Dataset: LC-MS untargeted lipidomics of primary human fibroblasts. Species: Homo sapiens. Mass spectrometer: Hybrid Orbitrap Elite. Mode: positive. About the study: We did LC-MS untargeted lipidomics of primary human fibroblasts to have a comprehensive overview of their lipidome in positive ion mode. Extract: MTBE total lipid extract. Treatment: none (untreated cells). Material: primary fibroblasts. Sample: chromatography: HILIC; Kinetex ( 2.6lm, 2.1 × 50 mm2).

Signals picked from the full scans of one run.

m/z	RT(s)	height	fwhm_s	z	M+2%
900.735	120	8.6e4	5	1	16
484.384	121	1.4e5	6	1	-
392.288	121	5.9e4	123	-	-
442.352	123	2.2e4	65	-	-
240.181	125	1.3e5	3	1	-
576.410	126	1.1e5	5	1	-
254.196	126	2.2e4	6	-	-
240.181	127	1.6e5	2	1	-
268.212	127	1.0e5	5	1	-
282.228	127	3.4e4	6	-	-
217.105	127	2.3e4	6	-	-
584.473	128	3.8e4	7	1	-
570.457	130	1.1e5	7	1	-
972.792	131	3.7e4	5	1	28
556.442	133	1.3e5	6	1	-
708.512	134	3.3e4	90	-	-
944.761	134	6.6e4	5	1	17
536.165	135	2.0e4	52	1	-
345.134	136	2.4e4	5	-	-
528.410	137	1.3e5	7	1	-
464.373	137	4.5e4	102	-	-
337.146	139	2.8e4	7	-	-
329.005	139	9.6e4	123	-	-
492.404	142	2.4e4	79	-	-
620.437	143	7.6e4	5	1	-
251.047	144	2.1e4	77	-	-
628.499	145	2.3e4	7	1	-
614.483	148	5.7e4	8	1	12
352.248	148	3.4e4	60	-	-
331.002	148	3.3e4	21	-	-
600.468	150	9.1e4	6	1	-
736.543	150	3.7e4	87	-	-
988.787	153	3.9e4	5	1	24
268.104	154	4.4e4	6	-	-
503.410	154	2.4e4	7	2	-
572.437	155	8.9e4	7	1	-
638.608	160	6.1e4	114	-	-
456.368	160	2.0e4	53	-	-
326.378	161	6.4e4	8	1	-
472.363	161	2.1e4	46	-	-
